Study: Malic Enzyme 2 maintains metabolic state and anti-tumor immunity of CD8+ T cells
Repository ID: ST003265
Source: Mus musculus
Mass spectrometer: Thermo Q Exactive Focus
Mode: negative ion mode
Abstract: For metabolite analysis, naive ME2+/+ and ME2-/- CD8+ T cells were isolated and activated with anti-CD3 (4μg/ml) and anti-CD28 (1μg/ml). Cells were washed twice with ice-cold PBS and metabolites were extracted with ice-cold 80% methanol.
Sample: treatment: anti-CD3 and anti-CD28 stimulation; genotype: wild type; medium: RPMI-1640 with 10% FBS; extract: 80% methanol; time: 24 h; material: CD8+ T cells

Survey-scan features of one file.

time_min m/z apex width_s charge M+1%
9.48 114.936 2.2e6 12 - -
9.49 217.004 1.5e7 9 1 6
9.49 201.026 4.4e6 13 1 6
9.58 128.036 3.5e7 6 1 5
9.60 141.017 7.7e6 7 - -
9.60 124.008 3.2e6 5 - -
9.61 164.072 2.2e6 5 - -
9.75 164.072 4.5e6 16 1 11
9.75 307.113 4.0e6 10 1 16
9.81 124.008 1.4e7 6 1 2
9.81 141.017 9.5e6 8 - -
9.81 94.981 2.5e6 17 - -
9.87 128.036 5.2e6 3 1 5
9.89 130.088 8.6e6 16 - -
9.93 128.036 3.6e7 5 1 0
9.95 128.036 5.1e7 11 1 0
9.98 141.017 1.2e7 11 1 5
9.98 279.060 3.1e6 8 1 10
9.98 129.039 2.7e6 10 1 13
9.98 213.013 2.4e6 8 1 5
10.00 130.088 9.3e6 3 - -
10.00 114.936 2.3e6 6 - -
10.04 130.088 1.5e7 7 1 6
10.04 89.025 4.3e6 21 - -
10.07 130.088 1.6e7 5 1 5
10.09 114.937 2.2e6 6 1 3
10.12 141.017 9.9e6 6 - -
10.13 124.008 5.9e6 7 - -
10.13 94.981 3.0e6 23 - -
10.16 130.088 1.3e7 5 - -
10.29 114.936 2.3e6 5 - -
10.36 141.017 1.3e7 12 - -
10.48 141.017 1.4e7 7 1 5
10.50 130.088 1.1e7 12 - -
10.50 89.025 4.0e6 11 - -
10.54 217.004 1.4e7 8 - -
10.54 130.088 1.1e7 4 - -
10.57 106.041 2.8e6 4 1 5
10.57 202.988 2.4e6 12 - -
10.64 141.017 1.6e7 10 - -
10.65 127.002 2.4e6 5 - -
10.68 89.025 4.4e6 14 - -
10.70 217.004 2.2e7 9 - -
10.73 124.008 4.1e6 11 - -
10.77 127.002 2.7e6 13 1 5
10.79 141.017 1.9e7 10 - -
10.82 217.004 2.8e7 7 1 7
10.83 201.026 7.4e6 69 1 11
10.83 202.988 4.1e6 62 1 5
10.85 124.008 7.5e6 8 - -
10.85 89.025 5.0e6 23 - -
10.89 124.008 9.7e6 7 - -
10.98 283.265 4.2e6 315 - -
11.01 127.001 2.4e6 9 - -
11.06 89.025 4.9e6 5 - -
11.07 141.017 1.8e7 8 - -
11.09 217.004 2.2e7 9 - -
11.18 141.017 1.9e7 5 - -
11.21 127.001 2.5e6 13 - -
11.30 127.002 2.4e6 4 - -
11.33 217.004 2.4e7 16 - -
11.33 141.017 1.9e7 11 - -
11.36 89.025 5.0e6 17 - -
11.41 217.004 2.5e7 5 - -
11.41 141.017 1.9e7 4 - -
11.42 124.008 1.8e7 4 - -
11.47 124.008 2.1e7 9 - -
11.49 141.017 2.0e7 4 1 4
11.53 217.003 2.5e7 6 - -
11.53 89.025 5.4e6 11 - -
11.53 128.036 3.6e6 10 1 5
11.55 141.017 2.0e7 20 - -
11.56 89.025 5.0e6 4 - -
11.64 124.008 2.5e7 6 - -
11.70 124.008 2.7e7 7 1 2
11.76 116.072 3.1e6 13 1 6
11.76 181.072 2.4e6 9 - -
11.97 181.072 4.9e6 16 - -
11.99 141.017 1.6e7 4 - -
12.03 113.025 2.3e6 17 - -
12.05 71.014 2.1e6 16 - -
12.14 215.033 4.4e6 41 - -
12.15 179.057 1.3e7 23 1 6
12.15 89.025 7.7e6 5 - -
12.15 113.025 2.8e6 7 - -
12.15 71.014 2.6e6 6 - -
12.21 141.017 1.5e7 3 - -
12.21 113.025 3.0e6 5 1 7
12.23 114.056 4.4e6 5 - -
12.23 71.014 2.8e6 14 1 4
12.23 117.020 2.4e6 6 - -
12.26 114.056 5.3e6 5 - -
12.31 114.056 5.5e6 9 1 6
12.32 89.025 7.5e6 14 - -
12.44 141.017 1.3e7 7 - -
12.47 94.981 3.1e6 27 - -
12.69 141.017 1.2e7 9 - -
12.69 94.981 3.5e6 18 - -
12.78 89.025 3.1e6 7 - -
12.80 94.981 3.7e6 11 - -
12.88 89.025 3.0e6 6 - -
13.13 141.017 1.1e7 9 - -
13.25 117.020 6.2e6 5 1 6
13.27 89.025 3.0e6 9 - -
13.29 117.020 8.6e6 5 1 4
13.38 132.030 3.1e6 6 - -
13.42 130.051 3.4e6 5 - -
13.44 328.059 2.5e6 31 - -
13.46 306.077 1.4e7 30 1 11
13.49 217.004 1.5e7 32 - -
13.49 141.017 1.1e7 21 - -
13.49 89.025 4.0e6 15 - -
13.49 88.041 3.6e6 10 1 5
13.51 146.046 7.4e6 38 1 6
13.51 130.051 4.6e6 10 1 6
13.53 132.030 3.4e6 22 - -
13.62 141.017 1.2e7 9 - -
13.64 117.020 3.9e6 7 - -
13.68 141.017 1.1e7 7 - -
13.68 89.025 4.5e6 5 - -
13.73 217.004 1.9e7 17 - -
13.73 174.993 3.2e6 33 - -
13.75 201.026 4.3e6 50 1 7
13.77 74.025 5.3e6 6 - -
13.82 141.017 1.0e7 7 - -
13.84 145.062 6.8e6 7 1 5
13.87 146.046 4.6e6 3 1 18
13.93 146.046 1.1e8 6 1 6
13.93 133.015 2.4e7 4 1 8
13.93 145.062 1.7e7 7 1 5
13.93 315.081 6.1e6 5 1 11
13.93 89.025 5.9e6 34 - -
13.93 244.014 3.6e6 6 1 9
13.93 304.061 3.0e6 16 1 14
13.93 337.063 2.4e6 5 1 14
13.93 131.046 2.4e6 8 - -
13.93 331.047 2.1e6 5 1 14
13.95 128.036 1.1e7 6 1 4
13.95 328.059 8.6e6 6 1 9
13.95 102.056 7.9e6 5 1 4
13.97 306.077 1.1e8 6 1 11
13.97 133.014 4.7e7 9 1 4
13.97 168.028 5.6e6 5 1 7
13.97 115.004 5.5e6 10 1 5
13.97 272.089 3.7e6 6 1 12
13.99 344.033 7.1e6 8 1 12
13.99 201.026 4.1e6 6 - -
13.99 104.035 3.4e6 5 1 4
14.01 132.030 1.6e7 4 - -
14.01 131.046 6.6e6 8 1 2
14.05 255.233 7.9e6 327 - -
14.05 88.041 3.8e6 7 1 3
14.08 156.991 1.9e7 7 1 5
14.10 242.080 8.6e6 6 1 9
14.10 316.117 6.7e6 6 1 11
14.13 267.964 4.2e6 15 1 7
14.17 214.049 1.2e7 6 1 5
14.17 321.088 7.8e6 7 1 11
14.17 94.981 2.8e6 23 - -
14.17 131.046 2.2e6 4 - -
14.20 217.003 1.9e7 42 - -
14.20 606.075 5.4e6 7 1 18
14.20 359.044 3.4e6 7 1 10
14.20 644.031 2.2e6 7 1 21
14.20 302.534 2.1e6 7 2 23
14.22 156.991 5.0e7 8 - -
14.22 201.026 4.0e6 29 - -
14.22 174.993 2.9e6 14 1 7
14.24 89.025 4.8e6 10 - -
14.29 156.991 7.2e7 6 1 4
14.29 330.870 2.9e6 7 - -
14.29 232.893 2.2e6 6 - -
14.31 142.975 6.1e6 11 1 4
14.31 352.946 4.1e6 11 1 8
14.31 294.903 3.9e6 13 1 7
14.31 392.881 3.4e6 12 1 7
14.31 254.968 3.3e6 12 1 8
14.31 310.935 2.5e6 12 1 8
14.31 408.912 2.3e6 12 1 10
14.38 565.049 4.1e6 7 1 20
14.38 354.062 3.5e6 7 1 11
14.40 540.055 4.6e6 7 1 16
14.40 662.103 3.7e6 7 1 20
14.42 133.014 3.2e6 5 - -
14.44 179.056 8.7e6 9 1 7
14.44 338.067 7.0e6 5 1 12
14.44 94.981 3.4e6 9 - -
14.44 174.993 3.2e6 15 - -
14.44 239.078 2.7e6 9 1 8
14.46 96.970 6.6e6 5 - -
14.46 337.083 3.8e6 7 - -
14.46 78.959 2.4e6 5 - -
14.49 445.054 6.2e6 7 - -
14.51 133.014 3.0e6 5 - -
14.53 232.903 2.9e6 6 - -
14.53 352.862 2.6e6 6 - -
14.55 96.970 3.5e8 8 1 0
14.55 141.017 1.6e8 5 - -
14.55 194.947 2.8e7 6 - -
14.55 314.906 2.1e7 6 - -
14.55 554.824 5.2e6 6 - -
14.55 412.883 3.7e6 6 - -
14.55 174.947 3.4e6 9 - -
14.55 296.895 2.4e6 6 - -
14.57 78.959 1.1e8 9 - -
14.57 216.929 6.2e7 7 - -
14.57 198.918 3.9e7 8 - -
14.57 336.888 3.4e7 7 - -
14.57 456.847 1.8e7 7 - -
14.57 318.877 9.9e6 7 - -
14.57 576.806 8.8e6 6 - -
14.57 434.865 8.5e6 6 - -
14.57 598.788 6.8e6 6 - -
14.57 284.916 3.3e6 9 - -
14.57 696.765 2.3e6 5 - -
14.57 718.747 2.2e6 5 - -
14.59 96.970 3.3e8 8 1 0
14.59 238.911 2.8e7 7 - -
14.59 176.936 2.7e7 9 - -
14.59 298.932 2.2e7 8 1 2
14.59 358.870 1.8e7 7 - -
14.59 478.829 1.6e7 6 - -
14.59 380.852 1.5e7 7 - -
14.59 500.811 1.4e7 7 - -
14.59 280.921 8.2e6 8 - -
14.59 340.859 7.4e6 7 - -
14.59 620.770 5.8e6 5 - -
14.59 220.900 4.6e6 9 - -
14.59 426.023 4.4e6 7 - -
14.59 642.752 4.1e6 7 - -
14.59 451.823 2.7e6 5 - -
14.59 664.734 2.5e6 6 - -
14.59 160.962 2.3e6 12 - -
14.61 178.973 9.4e7 13 1 2
14.61 260.893 3.3e7 8 - -
14.61 342.896 3.2e7 9 1 3
14.61 320.914 1.6e7 8 - -
14.61 484.837 1.4e7 6 - -
14.61 462.855 1.4e7 7 - -
14.61 522.793 9.6e6 6 - -
14.61 302.903 8.0e6 8 - -
14.61 440.873 6.9e6 8 - -
14.61 566.840 6.8e6 7 - -
14.61 164.957 6.7e6 11 - -
14.61 544.775 5.8e6 7 - -
14.61 380.935 5.6e6 9 - -
14.61 362.841 4.2e6 8 - -
14.61 402.834 4.0e6 6 - -
14.61 328.880 3.7e6 8 - -
14.61 626.778 3.2e6 6 - -
14.61 432.845 2.6e6 5 - -
14.61 246.960 2.5e6 13 - -
14.61 448.005 2.2e6 7 - -
14.61 462.814 2.1e6 8 - -
14.63 260.976 3.1e7 12 1 4
14.63 127.001 2.5e7 7 - -
14.63 424.899 2.3e7 8 1 6
14.63 200.955 2.1e7 14 1 3
14.63 506.902 1.4e7 9 1 7
14.63 268.942 9.5e6 14 - -
14.63 402.917 4.4e6 9 - -
14.63 611.146 4.2e6 7 1 24
14.63 633.128 3.0e6 7 1 26
14.63 410.884 2.9e6 7 - -
14.63 528.885 2.7e6 7 - -
14.63 677.091 2.7e6 6 - -
14.63 708.781 2.5e6 6 - -
14.65 282.958 9.0e7 15 1 4
14.65 588.906 9.8e6 9 1 9
14.65 670.909 5.5e6 12 1 14
14.65 648.844 4.1e6 6 - -
14.65 610.887 3.4e6 8 - -
14.65 492.887 2.8e6 8 - -
14.65 730.847 2.5e6 6 - -
14.65 304.940 2.2e6 12 - -
14.67 141.017 5.6e8 7 1 4
14.67 364.961 5.3e7 17 1 6
14.67 386.943 6.9e6 14 - -
14.67 350.946 6.0e6 14 - -
14.67 432.949 4.1e6 17 - -
14.67 774.894 3.2e6 12 - -
14.67 692.891 2.9e6 8 - -
14.67 140.012 2.3e6 5 - -
14.67 752.912 2.2e6 10 - -
14.69 96.970 1.3e8 7 - -
14.69 446.965 3.1e7 20 1 10
14.69 528.968 1.8e7 25 1 15
14.69 119.017 5.9e6 49 - -
14.69 514.952 3.5e6 16 - -
14.69 856.897 2.4e6 10 - -
14.71 550.950 1.1e7 24 1 14
14.71 468.947 8.8e6 18 1 10
14.73 140.012 1.6e7 7 - -
14.73 385.938 2.9e6 8 - -
14.73 467.942 2.6e6 8 - -
14.73 303.935 2.1e6 7 - -
14.75 326.000 1.4e7 7 1 7
14.75 222.015 1.2e7 8 - -
14.75 408.004 9.0e6 8 1 14
14.75 490.007 5.6e6 8 - -
14.75 304.018 4.5e6 8 - -
14.75 572.010 4.4e6 8 1 14
14.75 654.013 3.5e6 7 - -
14.75 243.997 3.5e6 7 - -
14.75 692.974 3.2e6 23 - -
14.75 549.945 2.5e6 7 - -
14.77 610.971 9.2e6 24 1 13
14.77 591.952 2.5e6 14 - -
14.79 141.017 7.7e8 5 - -
14.79 796.959 6.5e6 24 1 19
14.79 305.028 2.4e6 15 - -
14.80 878.963 4.2e6 21 - -
14.80 960.965 2.4e6 21 - -
14.82 632.953 1.3e7 25 - -
14.82 714.956 1.1e7 24 - -
14.82 738.959 2.6e6 17 1 20
14.84 141.017 8.6e8 8 - -
14.84 127.001 3.7e7 23 1 4
14.84 291.008 1.4e7 42 - -
14.84 726.978 3.8e6 11 2 44
14.84 603.974 3.3e6 20 - -
14.84 644.975 3.2e6 20 - -
14.84 331.000 2.5e6 45 - -
14.86 767.980 3.2e6 18 1 18
14.86 527.971 2.7e6 13 - -
14.88 178.973 1.9e7 12 - -
14.88 783.027 3.9e6 36 - -
14.88 141.040 3.0e6 20 - -
14.88 560.979 2.7e6 44 - -
14.90 549.953 2.5e6 12 - -
14.90 631.957 2.1e6 10 - -
14.94 78.959 9.4e6 16 - -
14.94 209.005 5.8e6 44 - -
14.94 806.989 2.3e6 37 - -
14.96 537.018 1.0e7 39 - -
14.96 619.021 8.7e6 37 - -
14.98 685.977 4.0e6 31 - -
14.98 750.982 2.9e6 33 - -
14.98 808.981 2.8e6 25 - -
14.98 413.004 2.2e6 41 - -
15.00 627.977 2.6e6 22 - -
15.09 493.995 2.7e6 40 - -
15.09 223.023 2.4e6 23 - -
15.11 427.019 2.2e7 40 - -
15.11 373.011 1.6e7 42 - -
15.11 778.994 3.1e6 39 - -
15.11 411.992 2.5e6 40 - -
15.13 668.979 3.0e6 21 - -
15.13 141.040 2.6e6 15 - -
15.13 724.985 2.4e6 38 - -
15.15 96.970 1.3e7 16 - -
15.15 709.980 3.7e6 26 - -
15.17 656.998 2.8e7 37 1 18
15.17 345.016 2.7e7 44 1 10
15.17 739.001 2.6e7 36 1 19
15.17 492.991 1.8e7 40 - -
15.17 697.999 6.4e6 29 1 15
15.17 926.969 4.5e6 34 1 24
15.17 739.503 2.8e6 21 - -
15.19 455.014 1.3e7 40 - -
15.19 263.013 1.2e7 45 - -
15.19 822.008 4.9e6 33 - -
15.19 696.990 4.1e6 40 - -
15.19 141.041 3.2e6 21 - -
15.19 642.982 2.9e6 40 - -
15.19 799.048 2.8e6 29 - -
15.19 510.026 2.6e6 39 1 28
15.21 127.001 3.4e7 13 1 4
15.21 388.030 2.8e7 38 1 22
15.21 181.010 5.6e6 50 - -
15.21 307.028 4.4e6 38 - -
15.21 791.983 3.4e6 34 2 52
15.21 615.996 3.2e6 29 - -
15.23 140.994 3.7e6 21 - -
15.23 832.985 2.9e6 26 - -
15.23 809.525 2.7e6 24 - -
15.24 780.002 6.1e6 29 - -
15.24 796.998 2.4e6 30 - -
15.26 99.006 8.1e6 43 - -
15.26 141.022 5.4e6 13 - -
15.26 862.006 4.9e6 23 1 21
15.26 944.009 3.4e6 21 - -
15.26 141.023 3.3e6 6 - -
15.26 920.048 3.3e6 17 1 36
15.26 698.501 3.0e6 24 - -
15.26 821.506 2.9e6 22 - -
15.26 838.045 2.7e6 13 1 29
15.26 657.500 2.6e6 29 - -
15.26 862.507 2.5e6 24 - -
15.26 374.014 2.2e6 40 - -
15.28 551.034 1.3e8 34 1 15
15.28 879.046 2.2e7 28 1 25
15.28 961.049 9.7e6 26 1 30
15.28 701.024 7.3e6 34 - -
15.28 591.026 5.6e6 38 1 18
15.28 985.011 5.1e6 31 - -
15.28 850.025 5.0e6 19 2 62
15.28 809.024 5.0e6 21 1 25
15.28 891.027 4.8e6 17 1 29
15.28 768.022 4.6e6 23 - -
